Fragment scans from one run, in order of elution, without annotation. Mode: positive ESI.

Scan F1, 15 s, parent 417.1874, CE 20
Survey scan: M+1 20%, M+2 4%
108.070 [634] / 133.051 [342] / 153.020 [232] / 229.134 [219] / 287.058 [1000] / 288.045 [232]

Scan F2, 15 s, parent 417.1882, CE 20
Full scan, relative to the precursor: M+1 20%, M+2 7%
109.028 [182] / 116.031 [192] / 121.023 [192] / 122.958 [173] / 153.019 [237] / 165.009 [173] / 260.113 [173] / 287.065 [547] / 417.186 [1000]

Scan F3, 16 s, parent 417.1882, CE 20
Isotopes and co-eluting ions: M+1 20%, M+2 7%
109.027 [125] / 149.098 [228] / 179.066 [318] / 187.109 [194] / 287.057 [298] / 417.183 [1000]

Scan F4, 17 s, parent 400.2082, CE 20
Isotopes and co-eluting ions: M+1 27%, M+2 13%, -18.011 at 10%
116.033 [490] / 135.077 [612] / 149.015 [367] / 216.068 [775] / 236.082 [592] / 269.076 [367] / 286.079 [408] / 325.152 [490] / 360.197 [490] / 400.208 [1000]

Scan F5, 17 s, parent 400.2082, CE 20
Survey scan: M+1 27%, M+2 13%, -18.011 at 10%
121.061 [370] / 145.045 [389] / 180.067 [444] / 220.169 [333] / 221.158 [556] / 294.078 [444] / 400.209 [1000]

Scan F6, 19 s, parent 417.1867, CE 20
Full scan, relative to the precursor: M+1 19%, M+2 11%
147.038 [786] / 152.110 [643] / 153.017 [679] / 201.165 [1000] / 279.061 [786] / 287.033 [643] / 287.101 [786] / 400.222 [786]

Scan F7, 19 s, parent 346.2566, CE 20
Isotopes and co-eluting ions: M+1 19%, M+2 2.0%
105.067 [75] / 110.059 [75] / 120.082 [49] / 132.062 [198] / 132.070 [247] / 133.059 [130] / 152.106 [81] / 160.112 [52] / 254.210 [46] / 262.218 [87] /
274.213 [47] / 292.228 [205] / 293.232 [43] / 310.221 [43] / 310.241 [258] / 328.238 [462] / 328.250 [1000] / 329.217 [92] / 329.250 [547] / 330.259 [41] /
346.258 [290]

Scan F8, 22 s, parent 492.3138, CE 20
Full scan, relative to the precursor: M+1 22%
264.221 [94] / 276.228 [68] / 276.245 [65] / 294.250 [105] / 312.249 [53] / 330.264 [1000] / 331.262 [99] / 332.270 [72] / 332.285 [53] / 492.314 [124]

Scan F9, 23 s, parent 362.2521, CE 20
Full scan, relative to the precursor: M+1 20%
106.068 [178] / 108.048 [106] / 122.062 [134] / 124.079 [174] / 128.078 [140] / 132.068 [518] / 133.100 [107] / 142.081 [148] / 144.067 [122] / 162.084 [199] /
176.107 [204] / 199.124 [284] / 226.186 [103] / 228.073 [100] / 234.182 [109] / 260.200 [149] / 262.211 [134] / 271.058 [151] / 272.197 [474] / 278.216 [272] /
285.040 [322] / 286.036 [119] / 290.208 [384] / 303.052 [325] / 308.223 [399] / 311.063 [297] / 326.229 [220] / 326.244 [278] / 327.239 [115] / 328.056 [391] /
344.239 [1000] / 344.265 [166] / 345.056 [272] / 345.257 [159] / 346.064 [134] / 347.069 [114]

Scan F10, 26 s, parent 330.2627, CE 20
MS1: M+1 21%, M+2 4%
106.068 [242] / 107.083 [195] / 110.099 [86] / 117.075 [82] / 119.081 [94] / 120.081 [238] / 122.070 [86] / 124.115 [105] / 124.939 [121] / 130.069 [144] /
133.098 [109] / 134.090 [1000] / 134.101 [175] / 137.121 [86] / 141.052 [82] / 145.095 [82] / 156.974 [109] / 175.141 [109] / 206.151 [133] / 209.113 [82] /
234.178 [156] / 238.175 [94] / 238.219 [246] / 241.132 [148] / 264.228 [519] / 265.242 [90] / 267.903 [144] / 270.057 [97] / 276.237 [714] / 283.239 [140] /
294.234 [181] / 294.252 [209] / 295.245 [129] / 295.263 [97] / 312.268 [339] / 313.245 [608]

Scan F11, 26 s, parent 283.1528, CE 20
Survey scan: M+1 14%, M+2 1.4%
103.047 [359] / 107.044 [160] / 108.059 [221] / 110.038 [260] / 117.071 [160] / 119.090 [168] / 121.063 [336] / 121.091 [160] / 123.121 [344] / 125.019 [298] /
128.058 [168] / 133.091 [160] / 137.129 [282] / 149.061 [664] / 149.079 [435] / 149.141 [229] / 152.065 [191] / 153.052 [869] / 153.066 [183] / 154.048 [243] /
154.058 [321] / 156.066 [229] / 159.107 [1000] / 159.119 [206] / 163.062 [275] / 167.073 [137] / 168.082 [191] / 171.113 [191] / 173.140 [145] / 182.111 [229] /
183.118 [168] / 229.203 [137] / 243.215 [305]

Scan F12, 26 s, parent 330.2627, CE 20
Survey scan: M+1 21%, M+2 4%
105.071 [126] / 107.089 [121] / 108.084 [366] / 110.081 [121] / 110.105 [131] / 116.074 [175] / 117.073 [131] / 120.079 [107] / 124.105 [160] / 126.083 [107] /
134.101 [1000] / 135.115 [107] / 138.125 [316] / 150.096 [151] / 150.135 [194] / 153.130 [189] / 163.137 [316] / 171.055 [116] / 208.200 [116] / 226.213 [500] /
238.227 [267] / 241.193 [126] / 253.231 [155] / 258.051 [112] / 258.176 [714] / 258.216 [131] / 264.230 [243] / 265.238 [112] / 276.225 [573] / 276.240 [451] /
277.244 [748] / 284.249 [225] / 294.242 [286] / 296.262 [170] / 313.262 [252] / 316.064 [160]

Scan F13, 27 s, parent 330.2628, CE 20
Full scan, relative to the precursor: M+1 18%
100.079 [30] / 105.067 [24] / 108.075 [30] / 121.099 [30] / 123.080 [22] / 146.105 [25] / 148.114 [25] / 161.118 [52] / 171.093 [40] / 173.824 [24] /
175.033 [24] / 177.160 [40] / 178.158 [48] / 181.158 [34] / 183.069 [29] / 208.152 [169] / 213.055 [40] / 220.208 [22] / 252.248 [30] / 253.235 [22] /
258.220 [97] / 264.222 [48] / 264.236 [130] / 265.235 [26] / 276.222 [73] / 276.241 [123] / 277.217 [26] / 277.233 [67] / 277.252 [30] / 278.244 [26] /
312.234 [28] / 312.253 [30] / 328.220 [22] / 330.265 [1000]

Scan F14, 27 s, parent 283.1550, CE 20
103.050 [326] / 107.086 [105] / 110.040 [105] / 115.051 [116] / 118.889 [100] / 119.084 [116] / 121.058 [463] / 121.065 [605] / 123.076 [95] / 135.089 [111] /
137.046 [316] / 138.028 [105] / 138.035 [111] / 145.100 [174] / 147.044 [200] / 149.039 [105] / 149.048 [132] / 149.059 [936] / 153.010 [126] / 153.052 [1000] /
154.056 [95] / 165.066 [132] / 166.062 [95] / 171.094 [300] / 181.090 [111] / 183.093 [142] / 192.067 [121] / 199.081 [132] / 211.155 [521] / 217.117 [116] /
227.128 [237] / 247.247 [158] / 255.205 [105] / 270.165 [195]

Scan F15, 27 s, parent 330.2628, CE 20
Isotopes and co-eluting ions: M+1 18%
100.088 [205] / 105.067 [268] / 107.092 [241] / 111.042 [223] / 111.065 [161] / 116.068 [268] / 116.076 [321] / 121.104 [161] / 135.104 [312] / 162.119 [161] /
172.094 [179] / 180.817 [437] / 192.094 [312] / 192.152 [482] / 206.161 [1000] / 226.181 [161] / 227.218 [214] / 252.208 [205] / 253.237 [241] / 258.222 [170] /
264.232 [420] / 265.237 [357] / 266.233 [277] / 276.229 [848] / 277.234 [161] / 302.988 [250] / 313.244 [214] / 314.271 [196]

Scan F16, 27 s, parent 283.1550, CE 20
103.048 [47] / 103.055 [140] / 105.075 [56] / 107.046 [49] / 119.084 [92] / 121.064 [49] / 121.070 [62] / 121.077 [99] / 125.029 [64] / 128.053 [46] /
133.100 [51] / 138.027 [310] / 139.037 [67] / 143.077 [123] / 146.108 [69] / 149.068 [185] / 153.034 [100] / 153.048 [515] / 153.060 [1000] / 154.051 [136] /
154.061 [144] / 165.086 [67] / 166.060 [92] / 171.086 [49] / 174.136 [46] / 179.032 [72] / 181.096 [51] / 183.115 [72] / 194.105 [100]

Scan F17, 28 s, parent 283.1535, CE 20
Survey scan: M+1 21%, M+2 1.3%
110.034 [306] / 121.065 [306] / 132.053 [131] / 135.073 [112] / 137.991 [387] / 139.037 [144] / 145.100 [294] / 149.056 [812] / 149.066 [344] / 150.060 [250] /
153.049 [1000] / 153.059 [645] / 154.055 [387] / 154.065 [112] / 154.075 [262] / 155.084 [188] / 167.109 [131] / 178.137 [194] / 235.140 [119] / 236.089 [156] /
236.148 [144] / 238.093 [125]

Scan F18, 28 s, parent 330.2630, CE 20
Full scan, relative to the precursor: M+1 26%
102.051 [444] / 105.068 [978] / 107.088 [511] / 117.069 [755] / 120.080 [933] / 121.104 [466] / 124.073 [422] / 150.123 [400] / 163.080 [956] / 202.155 [533] /
216.086 [511] / 235.191 [444] / 250.226 [400] / 259.052 [400] / 265.225 [866] / 276.190 [466] / 276.210 [600] / 276.226 [888] / 277.240 [555] / 295.239 [444] /
296.250 [489] / 298.222 [489] / 312.250 [1000] / 313.252 [888] / 314.268 [400] / 316.054 [644]

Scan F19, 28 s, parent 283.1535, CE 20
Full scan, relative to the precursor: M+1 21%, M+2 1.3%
103.054 [145] / 105.074 [186] / 108.052 [104] / 110.031 [91] / 111.046 [83] / 120.055 [133] / 120.085 [112] / 121.066 [219] / 125.064 [83] / 131.083 [191] /
133.053 [83] / 135.083 [340] / 138.026 [99] / 138.037 [295] / 141.021 [286] / 149.063 [506] / 150.062 [87] / 153.048 [1000] / 153.056 [723] / 153.080 [83] /
154.053 [95] / 155.058 [83] / 156.073 [75] / 157.098 [104] / 161.110 [79] / 171.091 [91] / 172.099 [79] / 181.085 [79] / 182.055 [75] / 184.122 [87] /
189.093 [83] / 194.111 [104] / 211.139 [91] / 214.177 [191] / 221.073 [95] / 256.190 [124]

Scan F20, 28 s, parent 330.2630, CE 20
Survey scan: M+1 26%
107.088 [417] / 116.076 [417] / 119.086 [500] / 120.085 [375] / 148.054 [687] / 158.105 [375] / 161.132 [375] / 176.152 [500] / 181.170 [437] / 188.157 [916] /
196.168 [687] / 203.101 [458] / 206.151 [396] / 238.219 [687] / 256.226 [1000] / 264.226 [687] / 264.236 [828] / 276.201 [500] / 276.245 [521] / 277.234 [396] /
296.266 [375] / 314.274 [437] / 316.068 [542]

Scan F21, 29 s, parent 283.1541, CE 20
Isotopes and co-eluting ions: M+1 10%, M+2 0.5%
103.058 [60] / 107.048 [120] / 107.086 [60] / 107.092 [49] / 110.041 [188] / 121.065 [414] / 125.050 [52] / 129.889 [47] / 133.098 [86] / 134.091 [52] /
135.079 [117] / 138.033 [99] / 139.029 [52] / 146.118 [47] / 149.056 [182] / 149.064 [212] / 150.108 [154] / 153.016 [47] / 153.053 [1000] / 154.818 [47] /
155.094 [47] / 159.119 [65] / 161.139 [99] / 166.063 [73] / 170.097 [232] / 171.090 [234] / 178.097 [52] / 183.118 [130] / 196.894 [47] / 208.101 [130] /
217.168 [49] / 221.070 [138] / 241.121 [47] / 265.198 [68]

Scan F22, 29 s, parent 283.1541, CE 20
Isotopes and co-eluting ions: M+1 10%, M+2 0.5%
103.052 [94] / 103.061 [131] / 107.048 [99] / 110.035 [94] / 110.042 [290] / 124.045 [94] / 138.030 [292] / 139.032 [230] / 144.088 [131] / 145.042 [172] /
145.103 [486] / 149.033 [157] / 149.056 [992] / 150.073 [94] / 152.986 [167] / 153.050 [1000] / 153.056 [444] / 154.059 [246] / 155.057 [94] / 159.122 [392] /
165.033 [131] / 165.068 [115] / 176.148 [131] / 181.088 [260] / 181.097 [167] / 185.059 [141] / 207.140 [104] / 213.159 [136]

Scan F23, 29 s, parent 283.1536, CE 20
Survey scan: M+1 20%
105.073 [151] / 110.035 [385] / 111.043 [189] / 119.050 [158] / 119.085 [136] / 121.071 [626] / 122.066 [158] / 123.114 [211] / 130.076 [151] / 137.059 [204] /
137.985 [174] / 138.035 [559] / 142.076 [158] / 149.051 [204] / 149.060 [574] / 153.049 [1000] / 153.058 [426] / 168.085 [136] / 170.083 [174] / 171.089 [407] /
173.207 [158] / 182.073 [196] / 195.101 [158] / 209.129 [249] / 255.190 [800]

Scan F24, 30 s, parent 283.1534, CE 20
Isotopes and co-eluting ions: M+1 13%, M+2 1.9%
103.057 [122] / 105.072 [514] / 107.048 [76] / 110.045 [174] / 112.036 [229] / 119.054 [66] / 120.057 [69] / 121.065 [646] / 122.065 [69] / 131.049 [66] /
131.087 [62] / 138.028 [62] / 138.900 [83] / 140.043 [184] / 149.056 [1000] / 149.088 [69] / 153.050 [297] / 153.057 [844] / 154.063 [503] / 159.088 [163] /
163.080 [135] / 164.039 [69] / 171.095 [174] / 172.121 [73] / 185.085 [62] / 187.145 [62] / 207.030 [69] / 214.149 [69] / 238.094 [69] / 257.183 [66]

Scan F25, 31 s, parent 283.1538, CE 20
103.046 [110] / 103.062 [90] / 105.068 [102] / 109.106 [547] / 110.039 [73] / 120.056 [73] / 121.062 [94] / 121.071 [216] / 130.045 [159] / 133.096 [102] /
135.084 [237] / 137.094 [94] / 138.027 [229] / 139.031 [73] / 140.039 [131] / 140.135 [110] / 148.127 [73] / 149.051 [298] / 150.064 [98] / 153.053 [1000] /
154.062 [94] / 157.094 [73] / 157.103 [78] / 159.003 [78] / 163.083 [90] / 171.096 [106] / 172.123 [102] / 182.094 [86] / 195.094 [102] / 200.090 [94] /
213.149 [90] / 223.847 [73] / 225.171 [139] / 236.146 [73]

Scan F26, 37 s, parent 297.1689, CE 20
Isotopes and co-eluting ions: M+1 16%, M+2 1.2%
103.057 [200] / 107.046 [74] / 107.052 [261] / 110.037 [205] / 112.030 [63] / 116.056 [142] / 117.084 [53] / 120.040 [76] / 121.033 [50] / 121.064 [455] /
121.100 [113] / 125.059 [47] / 132.052 [126] / 135.077 [197] / 138.007 [58] / 138.035 [431] / 140.024 [63] / 149.051 [100] / 149.060 [579] / 153.049 [581] /
153.057 [1000] / 154.056 [213] / 167.066 [47] / 181.081 [66] / 191.143 [47] / 199.093 [58] / 224.110 [53] / 250.142 [47] / 280.208 [53]

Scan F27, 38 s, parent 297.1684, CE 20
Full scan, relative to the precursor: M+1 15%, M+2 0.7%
103.056 [70] / 105.065 [44] / 107.056 [70] / 110.038 [80] / 110.045 [100] / 121.068 [1000] / 122.063 [51] / 122.069 [51] / 138.019 [192] / 138.030 [281] /
140.049 [172] / 149.062 [861] / 150.061 [76] / 150.069 [61] / 151.077 [56] / 153.028 [63] / 153.048 [408] / 153.058 [778] / 154.060 [222] / 159.124 [68] /
167.070 [61] / 181.082 [63] / 182.075 [90] / 200.135 [58]

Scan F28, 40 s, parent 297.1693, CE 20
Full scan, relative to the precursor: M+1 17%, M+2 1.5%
103.054 [330] / 104.058 [48] / 109.096 [55] / 110.039 [44] / 121.065 [806] / 122.073 [44] / 123.039 [75] / 123.048 [46] / 135.086 [130] / 136.078 [42] /
138.022 [70] / 138.030 [126] / 139.035 [137] / 147.078 [70] / 149.062 [1000] / 153.055 [940] / 154.029 [132] / 154.067 [53] / 181.092 [156] / 219.182 [62]

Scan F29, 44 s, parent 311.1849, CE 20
102.047 [240] / 107.050 [152] / 110.037 [496] / 116.063 [160] / 121.066 [216] / 123.045 [160] / 135.083 [200] / 138.001 [488] / 138.031 [200] / 138.039 [216] /
139.035 [152] / 141.065 [144] / 150.058 [176] / 153.051 [808] / 153.063 [264] / 154.063 [216] / 161.066 [288] / 163.081 [192] / 166.062 [408] / 166.071 [224] /
167.044 [376] / 167.073 [1000] / 167.083 [312] / 180.087 [216] / 180.100 [160] / 199.094 [256] / 215.155 [408] / 217.169 [344]

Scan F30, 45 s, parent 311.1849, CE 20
103.053 [203] / 103.061 [103] / 107.027 [62] / 107.048 [134] / 107.055 [84] / 110.035 [88] / 111.054 [122] / 113.090 [275] / 117.068 [78] / 121.070 [275] /
122.066 [186] / 122.075 [91] / 123.045 [122] / 124.049 [69] / 125.024 [97] / 133.050 [72] / 135.041 [66] / 138.030 [369] / 149.042 [56] / 149.060 [131] /
149.095 [91] / 150.063 [59] / 153.053 [1000] / 154.055 [344] / 167.071 [122] / 169.079 [59] / 181.091 [125] / 198.106 [66]

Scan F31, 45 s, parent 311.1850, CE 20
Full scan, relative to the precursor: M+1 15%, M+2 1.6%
103.047 [105] / 103.057 [205] / 106.040 [105] / 107.044 [80] / 107.051 [245] / 110.035 [88] / 110.042 [205] / 120.053 [323] / 121.065 [930] / 122.038 [75] /
124.059 [80] / 126.840 [138] / 135.082 [176] / 138.031 [96] / 139.036 [142] / 141.046 [92] / 149.061 [591] / 153.041 [197] / 153.054 [1000] / 155.059 [84] /
161.136 [84] / 163.076 [84] / 164.087 [75] / 167.069 [142] / 167.079 [406] / 168.079 [163] / 177.158 [84] / 181.090 [105] / 195.095 [84] / 196.111 [130] /
204.209 [155] / 241.149 [75]

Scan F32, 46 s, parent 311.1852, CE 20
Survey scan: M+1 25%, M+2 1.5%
103.048 [100] / 103.061 [288] / 107.048 [463] / 108.051 [131] / 121.048 [162] / 121.059 [157] / 121.066 [351] / 124.055 [100] / 131.091 [362] / 134.040 [141] /
135.077 [101] / 135.088 [220] / 138.032 [508] / 140.046 [131] / 148.089 [110] / 149.054 [341] / 149.067 [94] / 151.111 [199] / 152.064 [94] / 153.056 [1000] /
153.066 [315] / 154.056 [910] / 154.063 [281] / 154.073 [121] / 163.075 [141] / 167.073 [404] / 168.055 [126] / 189.173 [330] / 264.146 [210]

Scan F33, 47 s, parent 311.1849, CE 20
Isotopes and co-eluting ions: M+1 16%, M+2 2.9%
103.056 [81] / 104.053 [105] / 107.044 [105] / 107.056 [115] / 109.108 [142] / 111.041 [172] / 113.095 [74] / 120.062 [135] / 121.056 [346] / 121.066 [453] /
122.067 [81] / 124.049 [95] / 126.067 [81] / 131.040 [68] / 131.053 [155] / 135.079 [138] / 138.027 [71] / 138.038 [71] / 149.057 [816] / 151.030 [74] /
152.056 [61] / 153.043 [146] / 153.056 [1000] / 167.061 [118] / 167.078 [193] / 167.141 [64] / 181.088 [149] / 181.097 [108] / 182.087 [74] / 199.116 [108] /
305.355 [74]

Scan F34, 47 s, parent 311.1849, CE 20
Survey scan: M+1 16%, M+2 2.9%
102.049 [586] / 103.056 [143] / 105.028 [62] / 107.053 [121] / 110.038 [99] / 114.987 [79] / 115.055 [42] / 121.059 [112] / 121.066 [455] / 124.055 [88] /
131.047 [55] / 135.044 [42] / 135.085 [48] / 138.028 [110] / 149.061 [216] / 150.062 [161] / 153.060 [1000] / 154.069 [172] / 162.048 [53] / 163.081 [46] /
165.066 [134] / 167.073 [213] / 167.081 [55] / 173.101 [64] / 181.077 [90] / 181.088 [57] / 255.216 [44]

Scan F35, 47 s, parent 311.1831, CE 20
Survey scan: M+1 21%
103.055 [80] / 105.070 [169] / 109.065 [157] / 110.038 [84] / 113.099 [201] / 115.059 [72] / 121.063 [1000] / 135.082 [390] / 138.030 [80] / 140.047 [193] /
147.116 [92] / 149.026 [108] / 149.060 [221] / 150.063 [80] / 151.038 [112] / 153.053 [827] / 163.078 [104] / 163.143 [153] / 165.077 [72] / 167.062 [72] /
167.077 [377] / 169.095 [76] / 177.119 [72] / 181.086 [173] / 182.098 [88] / 195.101 [104] / 202.968 [72] / 273.217 [209]

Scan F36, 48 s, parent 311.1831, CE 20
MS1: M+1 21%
103.052 [111] / 107.043 [931] / 107.050 [750] / 107.056 [324] / 110.036 [74] / 113.100 [111] / 121.064 [681] / 124.051 [168] / 131.052 [127] / 135.079 [111] /
138.031 [575] / 138.038 [221] / 149.056 [197] / 149.067 [493] / 150.062 [312] / 153.054 [1000] / 153.063 [287] / 154.081 [78] / 167.078 [78] / 185.106 [143] /
299.817 [115]

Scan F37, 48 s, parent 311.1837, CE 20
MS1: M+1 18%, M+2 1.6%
100.078 [55] / 103.054 [211] / 107.048 [115] / 110.035 [61] / 113.100 [64] / 119.085 [75] / 121.061 [170] / 121.069 [61] / 123.081 [55] / 124.082 [61] /
131.049 [64] / 131.093 [127] / 135.087 [92] / 138.028 [55] / 139.035 [87] / 139.064 [69] / 149.054 [81] / 149.064 [632] / 150.063 [52] / 152.048 [78] /
153.048 [309] / 153.056 [1000] / 154.065 [150] / 163.075 [118] / 164.080 [69] / 167.064 [937] / 167.098 [52] / 168.069 [52] / 181.085 [113]

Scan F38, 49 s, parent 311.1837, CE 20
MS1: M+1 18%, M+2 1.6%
104.059 [77] / 105.037 [58] / 106.064 [249] / 107.027 [117] / 107.048 [65] / 110.041 [148] / 119.055 [62] / 120.058 [55] / 121.062 [320] / 121.069 [154] /
121.099 [132] / 129.047 [58] / 134.073 [80] / 135.079 [203] / 138.030 [74] / 138.039 [166] / 140.050 [55] / 149.040 [114] / 149.053 [151] / 149.062 [302] /
149.074 [58] / 153.055 [1000] / 153.062 [494] / 154.060 [62] / 163.082 [102] / 167.067 [68] / 167.076 [62] / 179.057 [74] / 181.096 [58]

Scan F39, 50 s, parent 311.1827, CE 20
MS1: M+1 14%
102.042 [182] / 103.048 [247] / 105.067 [165] / 109.100 [129] / 110.036 [494] / 111.084 [129] / 121.064 [894] / 132.087 [206] / 133.093 [159] / 138.036 [235] /
148.144 [106] / 149.055 [1000] / 150.059 [124] / 151.039 [135] / 153.051 [188] / 153.060 [924] / 154.050 [141] / 167.068 [106] / 168.075 [488] / 181.087 [500] /
182.087 [259] / 195.096 [124] / 207.059 [106] / 209.074 [159] / 240.148 [282]

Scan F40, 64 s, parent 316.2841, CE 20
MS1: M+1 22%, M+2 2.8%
109.100 [73] / 111.073 [49] / 116.074 [169] / 131.089 [70] / 133.836 [51] / 147.124 [157] / 154.124 [89] / 165.107 [54] / 177.162 [59] / 187.069 [257] /
190.995 [84] / 193.179 [51] / 208.199 [76] / 212.227 [49] / 218.965 [49] / 227.250 [65] / 250.254 [443] / 251.254 [210] / 251.266 [81] / 252.285 [143] /
254.245 [51] / 255.212 [135] / 262.242 [108] / 262.257 [54] / 270.286 [124] / 280.260 [1000] / 298.268 [687] / 299.253 [286] / 299.280 [251]

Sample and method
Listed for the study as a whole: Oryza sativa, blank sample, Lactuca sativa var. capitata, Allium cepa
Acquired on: Waters Xevo G2 Q-Tof
Sample: tissue: leaf, stem; organism: Stevia rebaudiana; growth med: soil (promix and vermiculite)
Project: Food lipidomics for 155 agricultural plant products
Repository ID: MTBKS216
